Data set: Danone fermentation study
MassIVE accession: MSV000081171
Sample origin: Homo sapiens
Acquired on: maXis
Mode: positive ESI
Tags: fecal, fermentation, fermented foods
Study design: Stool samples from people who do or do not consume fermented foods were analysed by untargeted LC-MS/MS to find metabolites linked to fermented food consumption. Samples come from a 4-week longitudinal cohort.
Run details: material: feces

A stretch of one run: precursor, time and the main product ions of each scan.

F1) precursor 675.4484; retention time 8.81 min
Mass	Intensity
675.451	100
673.467	26
673.421	6
672.973	12
672.492	7
657.537	5
503.553	3
487.323	4
421.256	3
413.382	5
366.143	8
365.136	52
338.108	4
337.103	21
333.293	3
317.177	3
299.267	3
283.136	4
280.043	3
261.708	3
235.156	5
215.189	3
206.137	8
181.087	4
157.125	7
115.080	4
99.077	3
87.044	4

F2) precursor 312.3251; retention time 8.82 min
Mass	Intensity
312.328	100
310.312	8
279.243	4
271.282	6
209.080	3
205.155	4
198.076	7
165.978	5
155.108	4
149.061	18
148.078	6
107.087	6
105.033	4
95.083	5

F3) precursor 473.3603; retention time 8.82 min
Mass	Intensity
471.547	6
471.330	100
470.398	10
470.361	5
470.289	7
457.263	7
452.403	6
436.365	6
434.780	6
430.376	15
429.373	56
412.365	10
411.364	15
365.175	10
309.092	6
284.812	8
271.050	8
253.039	17
251.045	8
231.211	7
231.098	5
217.160	6
217.124	8
214.974	6
193.057	5
187.108	6
177.165	6
90.976	7

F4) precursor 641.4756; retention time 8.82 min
Mass	Intensity
641.471	100
639.911	8
639.485	31
639.386	9
638.511	13
637.936	11
625.482	9
624.558	9
603.448	11
459.372	9
385.245	10
384.221	8
346.194	8
337.110	9
325.199	8
302.205	8
211.070	8
194.126	8
189.109	7
188.118	8
173.153	8
123.111	8
116.111	12
103.036	7
101.066	10
87.045	13
81.033	8
80.945	7

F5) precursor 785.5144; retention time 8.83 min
Mass	Intensity
785.514	100
783.600	11
783.536	32
783.455	5
783.032	26
782.572	7
782.317	3
781.648	5
781.586	4
770.585	4
768.603	4
761.715	3
733.491	4
720.979	4
689.443	5
619.450	4
606.547	4
430.880	4
388.029	6
365.140	6
258.164	9
257.169	4
205.206	5
157.118	4
147.116	4
101.095	7
88.048	4
87.045	27

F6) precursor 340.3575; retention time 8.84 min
Mass	Intensity
340.358	100
338.347	4
338.109	13
303.294	1
282.180	1
263.313	1
237.151	1
229.232	1
228.234	1
226.143	1
214.218	1
200.231	1
186.188	1
185.152	1
174.992	1
163.070	2
140.121	1
139.109	1
130.124	2
130.066	1
129.118	1
116.111	1
114.089	2
111.114	1
111.077	1
102.089	2
97.101	3
83.087	1

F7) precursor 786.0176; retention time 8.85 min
Mass	Intensity
786.018	100
784.224	2
784.034	7
783.542	32
783.177	2
783.036	27
782.555	2
765.499	2
765.038	2
763.515	6
763.021	9
762.507	14
733.983	2
733.492	3
365.127	2
345.233	2
337.105	2
287.692	2
269.174	2
261.170	4
258.165	6
229.143	4
203.124	4
191.103	2
133.090	2
115.074	2
88.049	4
87.043	12

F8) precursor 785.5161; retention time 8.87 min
Mass	Intensity
785.516	100
783.542	21
783.456	1
783.039	24
782.576	2
781.569	1
781.543	1
781.495	2
767.574	1
763.528	1
763.018	5
762.518	5
734.005	2
710.522	1
631.421	1
591.376	1
291.212	2
287.178	2
261.166	1
258.163	2
229.140	2
203.128	2
200.125	3
177.148	1
87.044	7
81.030	2

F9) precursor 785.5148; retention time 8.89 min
Mass	Intensity
785.516	100
783.540	26
783.033	25
782.598	1
782.549	2
782.034	2
764.018	3
763.521	1
763.012	5
762.515	3
719.511	2
660.401	1
573.380	1
445.222	1
417.243	1
365.139	2
345.243	1
316.211	1
287.184	1
233.176	2
229.144	1
205.231	1
204.133	1
203.128	2
200.124	2
175.134	1
171.083	1
87.044	18

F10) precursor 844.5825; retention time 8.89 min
Mass	Intensity
844.583	100
842.603	14
842.104	13
841.914	3
841.580	4
841.085	2
840.917	2
834.594	2
834.081	1
796.544	2
679.463	2
677.480	1
675.499	1
563.374	2
545.360	1
532.381	1
531.364	2
387.239	1
371.237	2
365.138	1
331.244	1
273.183	1
233.173	3
197.115	1
175.131	4
157.122	1
117.090	6
101.096	2

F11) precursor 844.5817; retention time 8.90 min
Mass	Intensity
844.582	100
842.606	20
842.380	2
842.103	15
841.579	4
841.244	2
840.605	1
737.506	1
679.462	3
563.361	2
506.328	1
505.346	1
447.289	2
403.275	1
389.266	1
331.210	2
313.208	1
302.712	1
291.215	1
273.182	2
271.158	1
233.174	3
186.126	1
175.131	3
172.066	1
117.092	4
101.098	1
81.032	1

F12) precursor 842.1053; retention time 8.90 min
Mass	Intensity
842.106	100
840.250	8
839.925	7
839.581	18
838.602	7
833.594	5
795.550	13
679.453	10
621.434	6
563.375	12
506.346	8
505.338	8
447.292	12
418.290	5
390.248	7
389.254	13
345.241	5
302.209	8
244.163	9
240.850	5
233.174	14
186.124	8
175.134	17
117.091	14
115.077	7
101.096	6
99.081	7

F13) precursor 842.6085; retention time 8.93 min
Mass	Intensity
842.609	100
841.094	16
840.923	8
840.607	13
840.119	11
839.617	13
737.510	21
679.463	9
621.423	16
563.370	26
561.363	11
505.336	14
448.302	8
447.294	23
398.283	8
389.244	12
331.218	14
302.204	9
273.182	9
233.176	9
215.146	12
186.125	10
175.132	31
157.123	11
117.088	13
115.073	10
101.094	7
87.043	12

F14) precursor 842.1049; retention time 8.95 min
Mass	Intensity
842.100	100
839.640	12
839.586	15
838.621	13
834.588	8
834.091	16
796.533	10
795.539	20
756.994	7
737.493	13
679.463	17
622.415	9
621.416	23
563.371	23
531.362	15
505.341	18
447.294	23
445.274	8
389.777	8
331.225	17
302.204	8
273.187	11
233.171	13
177.114	10
175.128	10
117.091	23
101.095	10
99.080	22

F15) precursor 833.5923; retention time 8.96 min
Mass	Intensity
830.051	28
829.547	33
737.509	20
679.457	23
653.603	23
652.584	30
621.425	58
563.375	45
561.360	20
506.335	20
505.339	37
448.304	26
447.296	35
331.213	36
313.204	21
302.207	51
291.218	28
273.187	49
244.166	54
233.176	63
215.143	32
186.125	32
185.119	20
175.134	71
117.092	100
101.095	41
99.080	35
87.043	33

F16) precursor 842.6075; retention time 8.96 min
Mass	Intensity
842.612	100
841.090	15
840.893	10
840.626	10
839.630	9
839.567	11
795.543	11
737.507	12
679.446	11
675.485	10
621.424	18
564.386	12
563.383	12
545.362	9
505.337	19
390.261	9
389.257	17
331.214	8
329.193	9
291.207	8
273.195	10
233.175	15
215.149	11
175.132	32
157.105	12
117.092	24
87.044	11
81.029	8

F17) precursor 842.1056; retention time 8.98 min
Mass	Intensity
842.106	100
839.635	16
838.616	16
820.555	15
795.543	14
738.508	13
737.514	26
679.460	23
676.512	18
675.493	22
621.419	18
564.376	14
563.384	18
505.338	29
505.299	13
447.293	25
389.255	26
371.246	14
360.253	13
332.261	15
331.212	18
255.158	21
244.165	20
233.176	14
175.134	33
157.124	17
117.088	21
87.041	15

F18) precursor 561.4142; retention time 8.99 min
Mass	Intensity
561.412	64
559.383	8
327.337	18
311.316	8
310.312	100
309.329	15
299.305	13
283.284	6
282.279	100
281.296	15

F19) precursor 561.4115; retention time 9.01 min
Mass	Intensity
561.411	37
559.389	11
327.338	14
311.311	7
310.311	100
309.329	17
299.306	13
283.281	11
282.280	87
281.298	14

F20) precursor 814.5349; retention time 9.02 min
Mass	Intensity
814.537	100
812.619	8
812.563	27
812.427	3
812.057	29
811.631	5
811.588	3
793.042	2
792.536	4
792.029	4
791.533	7
769.543	2
768.534	2
764.870	2
763.843	2
762.511	2
650.578	2
496.834	2
365.135	2
319.210	2
294.247	2
277.230	2
255.163	1
233.177	3
203.125	5
117.090	2
115.074	2
87.043	13

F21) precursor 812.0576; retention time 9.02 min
Mass	Intensity
812.058	100
810.516	11
810.077	9
809.586	35
808.542	8
808.057	7
807.506	7
805.525	6
792.538	15
792.032	28
791.534	19
763.028	9
762.521	9
652.589	9
641.464	6
417.248	7
411.362	7
360.249	6
345.232	7
337.102	7
276.236	8
261.165	8
229.144	11
203.132	10
117.089	10
99.081	10
87.044	66
81.031	12

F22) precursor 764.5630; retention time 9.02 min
Mass	Intensity
764.557	100
763.020	3
762.886	7
762.855	7
762.543	9
762.208	6
761.535	5
757.542	3
756.878	4
728.514	3
621.398	3
612.428	3
525.874	3
505.336	3
443.291	3
438.305	3
411.361	3
343.250	4
337.103	4
313.220	3
227.152	3
121.099	3
117.090	7
108.086	3
101.096	4
101.062	6
87.045	4
81.031	5

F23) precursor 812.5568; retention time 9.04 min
Mass	Intensity
812.562	100
810.557	13
810.076	12
809.584	24
808.562	4
793.057	5
792.535	7
792.039	9
791.534	17
778.633	6
764.544	4
764.014	5
763.522	7
763.025	5
651.583	5
632.582	5
616.563	5
337.111	6
287.682	5
261.174	7
258.157	5
203.128	6
200.114	5
197.116	8
117.088	6
101.097	5
87.043	31
81.031	4

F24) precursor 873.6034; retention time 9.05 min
Mass	Intensity
873.604	100
871.623	13
871.565	4
871.512	2
871.123	8
871.051	3
870.133	2
869.575	2
855.575	2
853.603	2
795.289	2
764.536	2
716.653	2
708.681	2
679.454	3
531.435	3
506.339	2
438.790	2
437.292	2
331.224	2
317.175	2
313.197	2
251.185	2
233.178	5
175.139	3
146.116	2
117.093	7
87.043	2

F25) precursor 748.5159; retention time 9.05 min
Mass	Intensity
748.513	100
746.555	7
746.493	4
746.174	4
746.028	15
745.575	5
745.518	14
745.444	4
745.180	10
744.501	8
737.500	7
563.394	6
505.333	4
375.941	4
293.204	4
277.132	4
273.203	5
255.156	5
254.205	4
235.167	6
215.147	4
195.149	12
175.133	12
157.122	10
117.089	14
108.086	14
101.072	10
87.045	7

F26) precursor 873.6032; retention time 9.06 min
Mass	Intensity
873.604	100
871.629	13
871.127	18
870.603	3
870.143	2
870.086	2
869.659	2
795.536	2
786.021	3
773.880	1
696.611	2
679.454	2
621.414	2
589.407	2
563.375	2
554.354	1
534.393	1
531.391	2
440.951	1
389.255	2
365.137	2
233.177	2
215.144	2
206.141	1
175.131	3
117.092	10
115.074	3
99.081	2

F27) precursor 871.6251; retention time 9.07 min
Mass	Intensity
871.624	100
869.633	15
869.153	15
868.654	24
867.596	18
853.593	9
827.570	9
795.537	14
790.576	10
786.509	9
786.037	14
785.508	11
782.875	11
737.512	10
705.595	10
621.417	16
562.430	10
496.134	9
447.295	16
389.257	12
291.217	16
260.075	10
233.172	14
215.142	11
186.123	16
175.133	13
157.106	13
117.091	15

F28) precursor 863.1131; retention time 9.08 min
Mass	Intensity
861.603	10
861.552	10
859.620	15
859.576	8
795.553	12
699.494	11
679.459	9
621.431	9
563.376	9
505.330	7
371.236	7
349.261	7
331.226	12
291.216	14
273.190	31
245.174	7
244.165	24
234.173	8
233.174	34
215.147	22
186.120	15
176.137	8
175.132	43
118.095	9
117.091	100
115.074	14
101.094	9
99.079	19

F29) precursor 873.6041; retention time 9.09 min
Mass	Intensity
873.601	100
871.632	15
871.126	14
870.626	2
869.639	1
853.592	1
737.506	2
679.465	2
670.444	1
621.410	2
563.371	4
506.343	1
505.334	1
447.290	2
429.281	1
390.253	1
389.261	2
273.184	2
255.161	1
233.178	1
215.171	1
215.147	2
186.124	2
175.131	3
117.090	2
101.094	2
99.082	1
81.031	1

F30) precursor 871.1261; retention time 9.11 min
Mass	Intensity
871.126	100
869.625	9
869.150	7
868.647	19
863.620	9
854.588	7
853.586	8
796.544	11
795.537	8
679.462	7
677.443	8
622.423	7
621.414	15
563.379	18
561.358	7
505.339	7
487.337	11
467.313	6
448.285	7
447.294	11
445.282	8
429.273	7
273.188	6
244.165	6
233.171	13
215.144	10
186.123	8
117.091	18

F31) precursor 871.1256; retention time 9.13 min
Mass	Intensity
871.125	100
867.572	14
853.591	16
795.546	22
785.527	13
738.508	10
737.503	13
680.467	13
679.459	31
621.421	34
583.392	12
563.369	23
505.342	20
447.286	15
445.279	15
389.252	16
331.209	12
302.701	11
233.173	21
175.131	18
157.121	14
157.102	11
117.091	13
115.074	16
101.094	10
99.081	20
87.045	18
81.031	17

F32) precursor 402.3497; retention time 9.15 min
Mass	Intensity
402.350	100
400.314	10
400.247	2
359.278	2
355.760	2
277.175	2
276.208	2
262.202	1
236.252	2
206.112	2
202.020	2
191.107	5
190.901	2
177.089	25
163.076	4
151.072	3
150.068	5
149.061	3
147.084	2
139.067	2
138.070	9
137.060	31
136.055	11
135.044	2
124.030	2
109.076	2
105.034	1
83.087	5

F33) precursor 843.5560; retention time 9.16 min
Mass	Intensity
843.558	100
841.579	31
841.232	3
841.080	21
840.958	1
840.896	2
840.599	2
839.908	3
839.605	2
839.265	1
821.550	3
821.055	6
820.555	9
589.344	1
533.337	2
417.245	2
280.844	1
261.172	2
203.128	5
145.089	2
117.090	1
115.074	1
101.095	2
87.043	17
81.030	1

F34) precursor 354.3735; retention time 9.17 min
Mass	Intensity
354.374	100
352.223	2
313.295	2
310.312	2
310.132	3
299.159	1
270.282	1
252.090	3
228.225	2
214.214	2
185.085	1
139.109	2
135.115	2
131.083	1
130.123	2
114.090	2
109.100	2
103.074	1
98.105	1
97.101	1
95.085	2
88.073	1

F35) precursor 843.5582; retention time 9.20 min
Mass	Intensity
843.560	100
842.014	2
841.924	4
841.855	2
841.706	2
841.583	26
841.244	3
841.081	23
840.910	2
840.592	2
840.105	1
839.592	2
821.562	2
821.057	10
820.554	9
792.512	2
792.192	1
792.044	2
791.522	5
678.540	2
475.288	2
417.256	2
399.228	1
291.227	2
287.685	2
203.126	4
200.115	2
87.044	12

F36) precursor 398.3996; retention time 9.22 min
Mass	Intensity
398.403	100
396.189	4
380.383	12
361.221	4
296.328	4
277.187	7
265.083	5
255.220	4
243.207	5
241.128	6
217.191	4
199.146	5
199.077	5
190.888	4
188.148	5
187.142	5
181.123	5
164.917	6
149.132	4
133.100	5
128.108	5
125.133	4
125.098	6
123.115	6
114.093	6
97.101	9
83.085	4
83.065	6

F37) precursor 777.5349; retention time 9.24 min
Mass	Intensity
777.537	100
775.565	25
775.493	4
775.058	10
774.613	4
774.547	5
773.590	8
773.519	5
756.526	7
738.201	4
699.474	5
698.493	5
694.020	3
657.440	4
532.409	4
422.300	4
367.212	3
322.224	5
267.184	3
206.146	4
159.114	6
157.118	3
125.092	4
117.090	3
115.074	4
87.043	7
85.066	5
81.032	9

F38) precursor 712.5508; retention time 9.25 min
Mass	Intensity
712.556	74
710.527	7
709.526	16
431.301	26
430.297	100
414.300	15
413.285	7
412.281	19
383.272	7
356.269	14
355.263	49
339.268	6
337.253	38
310.259	17
309.259	84
245.155	9
241.154	6
227.183	7
227.144	14
216.183	8
215.180	10
201.164	11
199.147	15
187.148	6
165.130	7
161.132	9
145.102	19
125.097	7

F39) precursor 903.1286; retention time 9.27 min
Mass	Intensity
903.128	100
901.617	17
901.157	11
900.655	12
900.555	2
900.147	12
899.966	2
899.680	5
891.640	2
813.344	1
795.546	2
736.591	2
735.546	2
734.539	4
724.621	2
621.419	2
563.368	2
447.294	2
429.303	1
389.254	2
337.094	1
291.219	1
273.187	2
175.134	5
117.090	5
87.042	2
85.029	2
81.031	3

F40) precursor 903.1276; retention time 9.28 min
Mass	Intensity
903.129	100
901.619	13
901.428	1
901.152	9
900.650	19
900.261	2
900.146	16
899.937	2
899.666	5
899.147	3
853.578	2
815.529	2
743.765	1
737.501	2
736.494	1
734.547	3
679.459	2
621.414	2
505.333	3
487.330	2
448.306	2
447.300	1
331.208	2
273.189	2
233.167	2
215.140	1
175.136	2
117.091	5

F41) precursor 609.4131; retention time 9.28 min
Mass	Intensity
609.413	100
607.476	4
607.434	5
607.379	5
606.475	4
606.409	4
584.405	4
562.348	3
424.372	4
423.360	10
306.204	5
273.185	5
267.178	4
244.178	4
237.224	3
229.155	4
217.159	4
215.145	4
175.130	5
117.089	3
87.041	4
86.898	3
81.030	8

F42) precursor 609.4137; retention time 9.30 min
Mass	Intensity
609.414	100
607.490	5
606.508	5
606.430	4
525.355	3
447.291	5
380.244	5
369.240	3
331.198	3
313.204	5
294.244	6
291.219	4
267.173	3
261.136	4
247.831	4
237.223	5
233.169	4
206.141	5
186.125	7
175.135	5
158.124	3
117.091	5
88.047	4

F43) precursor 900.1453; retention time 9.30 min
Mass	Intensity
900.145	100
898.547	9
897.725	10
897.667	17
896.640	11
853.594	14
815.030	10
738.523	10
737.525	9
736.548	10
735.531	12
734.524	21
706.638	9
680.475	8
679.468	19
677.440	10
621.426	17
563.366	12
447.289	20
389.254	13
360.752	9
302.718	9
244.168	12
233.173	10
175.132	9
157.121	9
117.091	29
99.078	12

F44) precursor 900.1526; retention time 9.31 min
Mass	Intensity
900.151	100
898.168	17
897.680	14
897.280	10
891.660	8
853.590	15
737.502	11
734.538	21
679.464	11
677.443	8
622.428	9
621.419	16
563.374	13
506.343	8
503.333	9
477.358	7
448.295	7
447.299	12
418.293	8
371.243	8
233.174	9
207.124	9
175.135	19
117.092	15
115.077	8
99.081	9
87.045	7
81.030	13

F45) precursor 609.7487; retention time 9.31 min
Mass	Intensity
609.748	100
607.493	5
587.421	3
582.895	3
487.326	3
485.354	4
438.284	4
411.367	5
369.286	3
294.250	3
286.870	3
266.251	3
247.829	7
233.174	5
215.138	4
197.108	3
186.126	6
175.131	9
157.122	6
118.089	3
117.092	6
99.082	4
81.030	6

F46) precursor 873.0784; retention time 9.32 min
Mass	Intensity
873.079	100
871.108	22
870.603	32
870.539	4
870.102	27
870.012	2
869.681	1
869.603	3
851.574	2
851.086	2
850.578	5
850.081	8
849.580	5
711.668	2
710.664	5
692.661	2
496.332	2
341.191	3
309.280	2
287.184	1
233.177	2
229.145	2
207.124	2
203.128	4
117.092	2
115.072	2
87.044	15
81.031	2

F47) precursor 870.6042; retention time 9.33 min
Mass	Intensity
870.608	100
868.624	10
868.140	16
867.626	20
867.561	12
866.613	11
850.585	16
850.073	28
849.578	26
826.604	9
826.569	9
821.055	11
820.551	8
785.523	14
710.666	16
525.853	9
341.190	9
319.209	13
287.188	11
261.169	19
203.130	22
186.119	8
175.134	17
117.089	16
99.079	18
88.048	9
87.044	67
81.027	9

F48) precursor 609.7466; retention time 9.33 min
Mass	Intensity
609.749	100
607.429	3
606.549	3
589.474	2
412.367	3
411.364	14
389.247	4
306.207	4
286.866	3
273.185	3
267.838	3
267.184	8
247.829	5
233.178	5
215.145	5
186.121	4
175.139	4
164.112	3
157.107	2
117.090	6
99.071	3
87.044	4

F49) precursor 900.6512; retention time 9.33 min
Mass	Intensity
900.651	100
899.126	11
898.670	15
898.168	10
897.647	14
896.673	8
853.578	10
814.542	11
795.551	8
737.500	11
736.542	12
680.453	8
679.465	17
621.417	19
563.373	18
506.347	7
505.337	13
447.297	18
389.255	8
331.219	7
273.189	13
175.134	23
159.140	8
117.091	14
115.076	10
101.096	9
99.076	9
87.044	14

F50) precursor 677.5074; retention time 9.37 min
Mass	Intensity
677.510	100
675.931	2
675.494	16
675.408	1
674.504	2
674.463	2
674.111	2
661.654	1
660.486	1
641.575	2
631.405	2
591.491	3
590.470	5
573.363	2
561.451	2
436.285	2
435.286	5
417.270	2
415.949	3
366.141	5
365.135	13
348.250	3
338.103	2
337.104	10
291.216	1
277.181	2
275.133	1
197.205	2

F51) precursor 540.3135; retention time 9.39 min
Mass	Intensity
540.316	32
538.580	17
538.530	20
538.487	27
537.577	47
537.537	46
537.483	46
536.576	17
524.508	11
517.302	27
482.286	14
481.277	27
312.250	18
300.311	13
299.308	29
282.283	100
282.246	9
281.298	23
281.266	14
263.253	10
254.018	15
253.015	13
251.001	35
248.984	15
236.979	13
235.011	11
195.137	10
133.099	9
